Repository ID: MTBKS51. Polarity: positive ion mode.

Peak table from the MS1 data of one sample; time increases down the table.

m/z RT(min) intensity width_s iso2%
597.616 15.79 1.3e2 23 -
682.625 15.79 1.1e2 11 -
408.363 15.79 1.1e2 8 -
428.424 15.79 1.1e2 9 -
597.519 15.79 1.1e2 4 -
746.568 15.79 8.7e1 17 -
414.403 15.79 7.5e1 11 -
722.659 15.79 6.9e1 5 -
920.725 15.79 6.9e1 5 -
339.281 15.79 6.4e1 7 -
717.555 15.79 5.8e1 10 -
352.301 15.79 5.7e1 3 -
659.504 15.79 4.9e1 6 -
352.199 15.79 4.7e1 6 -
732.580 15.79 4.6e1 4 -
463.403 15.80 1.8e2 21 -
453.418 15.80 1.8e2 21 -
499.511 15.80 1.7e2 3 -
435.372 15.80 1.6e2 47 -
543.467 15.80 1.6e2 16 -
422.376 15.80 1.5e2 51 -
613.546 15.80 1.4e2 12 -
629.586 15.80 1.2e2 3 -
541.457 15.80 1.1e2 5 -
363.282 15.80 1.1e2 14 -
410.930 15.80 1.0e2 6 -
393.227 15.80 9.7e1 6 -
673.647 15.80 9.3e1 11 -
380.335 15.80 9.3e1 6 -
354.297 15.80 9.2e1 16 -
665.666 15.80 8.7e1 10 -
675.665 15.80 8.3e1 9 -
429.326 15.80 6.9e1 12 -
350.286 15.80 4.3e1 7 -
404.327 15.80 4.2e1 12 -
424.385 15.80 2.0e2 20 -
440.360 15.80 1.7e2 7 -
406.935 15.80 1.6e2 4 -
411.370 15.80 1.5e2 29 -
637.647 15.80 1.4e2 17 -
696.638 15.80 9.1e1 6 -
511.399 15.80 8.3e1 9 -
413.388 15.80 8.3e1 13 -
469.362 15.80 8.1e1 7 -
432.362 15.80 7.7e1 16 -
354.201 15.80 6.7e1 4 -
933.635 15.80 6.4e1 5 -
790.586 15.80 6.2e1 6 -
686.529 15.80 5.6e1 5 -
678.254 15.80 4.5e1 6 -
475.403 15.81 1.8e2 67 -
445.348 15.81 1.6e2 10 -
515.435 15.81 1.4e2 21 -
513.421 15.81 1.3e2 12 -
583.488 15.81 9.7e1 8 -
405.334 15.81 6.3e1 11 -
717.694 15.81 4.5e1 4 -
559.504 15.82 2.1e2 49 -
571.498 15.82 1.9e2 21 -
449.389 15.82 1.8e2 39 -
408.934 15.82 1.7e2 7 -
640.588 15.82 1.6e2 14 -
528.551 15.82 1.5e2 31 -
501.419 15.82 1.3e2 14 -
611.631 15.82 1.3e2 25 -
702.539 15.82 1.1e2 5 -
639.656 15.82 9.4e1 9 -
704.705 15.82 8.2e1 4 -
351.279 15.82 7.6e1 31 -
389.292 15.82 5.6e1 17 -
667.685 15.82 5.4e1 6 -
607.422 15.82 4.7e1 6 -
469.457 15.83 1.5e2 16 -
541.437 15.83 1.1e2 3 -
703.547 15.83 9.2e1 8 -
393.323 15.83 7.5e1 5 -
689.681 15.83 7.2e1 5 -
598.641 15.83 6.8e1 7 -
501.530 15.83 4.2e1 5 -
410.365 15.84 1.9e2 100 -
455.431 15.84 1.6e2 7 -
658.515 15.84 1.4e2 25 -
631.601 15.84 1.4e2 12 -
712.638 15.84 1.0e2 4 -
582.489 15.84 1.0e2 13 -
653.684 15.84 6.8e1 4 -
718.719 15.84 5.8e1 4 -
467.340 15.84 4.8e1 4 -
587.534 15.85 1.9e2 22 -
585.517 15.85 1.6e2 22 -
499.507 15.85 1.6e2 32 -
514.434 15.85 1.3e2 6 -
397.352 15.85 9.5e1 7 -
420.357 15.85 9.2e1 7 -
584.617 15.85 8.4e1 13 -
444.363 15.85 8.3e1 11 -
291.259 15.85 6.0e1 15 -
444.459 15.85 5.4e1 6 -
402.310 15.85 4.4e1 5 -
583.602 15.86 1.4e2 9 -
627.555 15.86 1.2e2 10 -
625.640 15.86 1.1e2 4 -
457.362 15.86 1.1e2 18 -
431.344 15.86 8.1e1 14 -
395.348 15.86 6.6e1 19 -
336.299 15.86 4.5e1 7 -
619.594 15.86 2.0e2 21 -
424.386 15.86 2.0e2 10 -
451.401 15.86 1.7e2 35 -
688.667 15.86 1.5e2 12 -
363.272 15.86 1.3e2 7 -
434.375 15.86 1.2e2 12 -
673.635 15.86 1.0e2 6 -
406.351 15.86 7.0e1 7 -
747.582 15.86 6.3e1 4 -
715.691 15.86 5.9e1 5 -
142.996 15.86 5.6e1 18 -
738.664 15.86 4.8e1 5 -
674.654 15.87 2.0e2 55 -
573.517 15.87 2.0e2 30 -
473.383 15.87 1.3e2 12 -
409.359 15.87 1.2e2 47 -
570.599 15.87 9.5e1 18 -
696.647 15.87 9.1e1 4 -
407.341 15.87 8.2e1 3 -
458.368 15.87 8.1e1 9 -
149.030 15.87 7.9e1 52 -
432.365 15.87 7.8e1 7 -
514.444 15.88 1.6e2 6 -
459.369 15.88 1.5e2 10 -
645.614 15.88 1.4e2 10 -
540.444 15.88 1.2e2 15 -
512.404 15.88 1.2e2 4 -
682.618 15.88 9.8e1 5 -
780.517 15.88 7.2e1 7 -
724.671 15.88 6.8e1 6 -
706.714 15.88 6.4e1 4 -
387.275 15.88 5.5e1 14 -
467.435 15.89 2.0e2 40 -
527.540 15.89 1.9e2 57 -
672.637 15.89 1.8e2 33 -
631.592 15.89 1.6e2 12 -
474.407 15.89 1.5e2 75 -
822.547 15.89 1.2e2 6 -
471.366 15.89 8.5e1 6 -
471.481 15.89 8.1e1 8 -
669.611 15.89 7.7e1 5 -
679.698 15.89 7.0e1 2 -
747.573 15.89 6.7e1 6 -
685.524 15.89 6.5e1 5 -
680.710 15.89 6.4e1 5 -
383.334 15.89 6.2e1 3 -
730.701 15.89 5.7e1 4 -
483.365 15.89 5.5e1 5 -
667.704 15.89 4.8e1 3 -
827.490 15.89 4.3e1 5 -
145.962 15.89 4.1e1 4 -
488.422 15.90 1.8e2 45 -
396.346 15.90 1.7e2 23 -
513.526 15.90 1.4e2 25 -
485.490 15.90 1.2e2 8 -
514.537 15.90 1.2e2 39 -
596.501 15.90 1.0e2 6 -
716.696 15.90 7.7e1 13 -
744.595 15.90 6.6e1 5 -
375.282 15.90 6.0e1 8 -
418.347 15.90 5.0e1 5 -
456.355 15.90 4.5e1 7 -
638.663 15.91 1.8e2 7 -
601.552 15.91 1.6e2 9 -
649.640 15.91 1.5e2 17 -
651.658 15.91 1.3e2 26 -
663.661 15.91 1.2e2 33 -
485.492 15.91 1.1e2 22 -
394.350 15.91 1.0e2 45 -
414.410 15.91 7.8e1 7 -
691.685 15.91 7.0e1 4 -
352.304 15.91 6.7e1 5 -
701.670 15.91 6.0e1 9 -
379.308 15.91 1.2e2 18 -
353.292 15.91 1.1e2 21 -
597.516 15.91 1.1e2 7 -
610.519 15.91 9.1e1 5 -
407.339 15.91 8.4e1 2 -
685.645 15.91 6.7e1 5 -
713.662 15.91 6.3e1 4 -
921.708 15.91 5.1e1 5 -
640.592 15.92 2.0e2 5 -
658.628 15.92 1.9e2 42 -
462.406 15.92 1.9e2 78 -
664.669 15.92 1.8e2 24 -
712.648 15.92 1.1e2 6 -
541.440 15.92 9.7e1 7 -
689.665 15.92 6.9e1 4 -
539.421 15.92 6.4e1 4 -
458.470 15.92 6.4e1 5 -
617.581 15.93 1.8e2 41 -
633.612 15.93 1.8e2 42 -
433.358 15.93 1.4e2 30 -
661.646 15.93 1.3e2 14 -
514.434 15.93 1.2e2 4 -
638.561 15.93 1.1e2 13 -
366.321 15.93 1.0e2 48 -
556.589 15.93 1.0e2 5 -
665.683 15.93 9.2e1 4 -
670.606 15.94 1.9e2 5 -
436.390 15.94 1.8e2 26 -
455.435 15.94 1.4e2 7 -
808.560 15.94 9.6e1 6 -
703.559 15.94 8.3e1 12 -
702.697 15.94 7.8e1 3 -
383.330 15.94 7.6e1 5 -
780.532 15.94 6.4e1 5 -
483.367 15.95 7.0e1 3 -
405.328 15.95 6.1e1 4 -
400.391 15.95 5.3e1 4 -
599.534 15.96 1.7e2 15 -
615.558 15.96 1.6e2 3 -
637.644 15.96 1.5e2 16 -
658.507 15.96 1.1e2 8 -
428.425 15.96 7.9e1 7 -
689.677 15.96 7.6e1 15 -
691.697 15.96 7.4e1 4 -
575.418 15.96 6.4e1 6 -
369.327 15.96 5.0e1 5 -
637.276 15.96 4.6e1 3 -
502.434 15.97 1.9e2 6 -
445.342 15.97 1.8e2 28 -
684.607 15.97 1.8e2 8 -
439.401 15.97 1.5e2 16 -
631.601 15.97 1.4e2 3 -
773.531 15.97 1.4e2 4 -
425.381 15.97 1.4e2 16 -
513.413 15.97 1.1e2 4 -
675.656 15.97 1.1e2 4 -
813.522 15.97 9.6e1 5 -
834.633 15.97 3.9e1 6 -
411.367 15.97 1.4e2 4 -
501.415 15.97 1.3e2 7 -
677.675 15.97 9.7e1 30 -
458.375 15.97 9.0e1 11 -
354.302 15.97 8.7e1 11 -
415.310 15.97 8.5e1 22 -
355.303 15.97 7.6e1 12 -
660.498 15.97 7.4e1 4 -
341.292 15.97 7.3e1 23 -
652.569 15.97 7.0e1 4 -
469.350 15.97 6.6e1 5 -
403.315 15.97 6.2e1 6 -
667.691 15.97 5.8e1 5 -
418.343 15.97 4.9e1 3 -
404.332 15.97 4.5e1 9 -
583.596 15.98 1.4e2 3 -
542.566 15.98 1.4e2 22 -
690.683 15.98 1.3e2 19 -
678.687 15.98 1.2e2 8 -
412.393 15.98 9.6e1 4 -
712.661 15.98 9.0e1 6 -
414.404 15.98 5.6e1 7 -
623.289 15.99 1.6e2 5 -
460.390 15.99 1.4e2 65 -
514.443 15.99 1.2e2 6 -
512.410 15.99 9.4e1 3 -
726.652 15.99 8.9e1 4 -
406.348 15.99 7.4e1 6 -
273.178 15.99 5.3e1 9 -
686.660 16.00 1.3e2 5 -
141.964 16.00 1.1e2 6 -
666.691 16.00 1.0e2 7 -
696.629 16.00 9.0e1 5 -
429.321 16.00 7.3e1 9 -
622.282 16.00 7.1e1 4 -
738.648 16.00 6.2e1 8 -
336.292 16.00 4.6e1 5 -
672.631 16.01 1.9e2 10 -
571.492 16.01 1.9e2 8 -
435.372 16.01 1.8e2 33 -
629.584 16.01 1.3e2 6 -
597.618 16.01 1.1e2 6 -
665.672 16.01 1.1e2 6 -
659.630 16.01 1.0e2 16 -
363.272 16.01 9.5e1 5 -
352.310 16.01 8.3e1 18 -
705.543 16.01 5.8e1 5 -
444.460 16.01 4.7e1 9 -
609.614 16.02 1.9e2 21 -
441.384 16.02 1.9e2 3 -
587.530 16.02 1.8e2 5 -
483.477 16.02 1.7e2 4 -
672.641 16.02 1.6e2 7 -
613.539 16.02 1.6e2 8 -
652.669 16.02 1.5e2 6 -
421.358 16.02 1.5e2 81 -
647.627 16.02 1.5e2 26 -
439.396 16.02 1.3e2 7 -
472.388 16.02 9.1e1 32 -
432.361 16.02 8.5e1 6 -
384.358 16.02 6.5e1 5 -
626.568 16.02 1.7e2 3 -
487.397 16.02 1.6e2 3 -
678.678 16.02 1.6e2 5 -
643.585 16.02 1.3e2 9 -
597.505 16.02 1.2e2 4 -
555.455 16.02 1.0e2 9 -
389.289 16.02 7.7e1 7 -
403.306 16.02 6.9e1 10 -
477.422 16.03 2.0e2 63 -
645.610 16.03 1.4e2 6 -
585.503 16.03 1.4e2 3 -
556.581 16.03 1.3e2 6 -
428.420 16.03 9.5e1 11 -
419.333 16.03 8.7e1 6 -
639.554 16.03 6.9e1 5 -
471.478 16.03 6.9e1 16 -
382.346 16.03 5.9e1 9 -
728.706 16.03 5.2e1 6 -
541.549 16.04 1.9e2 5 -
437.383 16.04 1.9e2 21 -
615.568 16.04 1.5e2 6 -
483.372 16.04 8.7e1 7 -
149.029 16.04 7.4e1 22 -
687.671 16.04 6.2e1 10 -
747.574 16.04 6.1e1 4 -
730.718 16.04 5.4e1 3 -
517.454 16.05 2.0e2 32 -
543.467 16.05 1.7e2 21 -
513.520 16.05 1.5e2 5 -
658.518 16.05 1.3e2 5 -
427.397 16.05 1.3e2 5 -
363.280 16.05 1.2e2 4 -
653.667 16.05 7.1e1 6 -
405.335 16.05 6.5e1 7 -
399.365 16.05 5.7e1 5 -
426.404 16.06 2.1e2 22 -
789.515 16.06 1.3e2 5 -
434.380 16.06 1.2e2 7 -
457.357 16.06 9.9e1 12 -
186.986 16.06 8.9e1 20 -
420.361 16.06 8.8e1 14 -
669.604 16.06 7.6e1 4 -
714.572 16.06 6.4e1 4 -
667.561 16.06 5.9e1 3 -
293.289 16.06 5.2e1 4 -
617.574 16.07 1.8e2 9 -
811.498 16.07 1.6e2 5 -
686.650 16.07 1.4e2 4 -
688.672 16.07 1.4e2 25 -
455.442 16.07 1.2e2 4 -
568.478 16.07 1.1e2 7 -
583.604 16.07 1.1e2 5 -
393.330 16.07 9.1e1 8 -
469.370 16.07 8.7e1 4 -
525.415 16.07 8.0e1 8 -
375.274 16.07 6.7e1 10 -
716.553 16.07 6.5e1 4 -
458.476 16.07 5.9e1 16 -
423.367 16.08 1.9e2 57 -
670.614 16.08 1.7e2 13 -
500.423 16.08 1.3e2 9 -
377.298 16.08 1.2e2 11 -
408.365 16.08 1.1e2 41 -
500.519 16.08 9.7e1 25 -
704.708 16.08 9.1e1 7 -
393.318 16.08 8.4e1 9 -
724.663 16.08 7.0e1 6 -
406.353 16.08 6.3e1 3 -
713.673 16.08 4.4e1 5 -
448.390 16.08 1.7e2 47 -
434.374 16.08 1.2e2 4 -
645.617 16.08 1.2e2 6 -
692.688 16.08 1.1e2 3 -
413.389 16.08 8.2e1 3 -
444.359 16.08 8.0e1 20 -
497.391 16.08 6.9e1 3 -
744.574 16.08 5.2e1 7 -
690.675 16.09 1.4e2 10 -
652.677 16.09 1.3e2 3 -
417.330 16.09 6.1e1 4 -
343.303 16.09 4.9e1 6 -
424.382 16.10 2.0e2 20 -
543.459 16.10 1.6e2 12 -
542.568 16.10 1.2e2 24 -
657.591 16.10 1.2e2 9 -
427.391 16.10 1.1e2 9 -
570.601 16.10 1.0e2 31 -
555.462 16.10 9.8e1 4 -
418.349 16.10 4.9e1 4 -
363.284 16.11 1.1e2 9 -
392.319 16.11 9.6e1 6 -
354.299 16.11 9.2e1 9 -
616.455 16.11 7.5e1 19 -
525.402 16.11 7.5e1 3 -
398.375 16.11 6.8e1 4 -
375.279 16.11 6.3e1 11 -
378.308 16.11 6.2e1 10 -
663.476 16.11 5.8e1 6 -
463.401 16.12 2.0e2 16 -
635.628 16.12 1.8e2 33 -
412.387 16.12 1.2e2 16 -
675.659 16.12 9.6e1 4 -
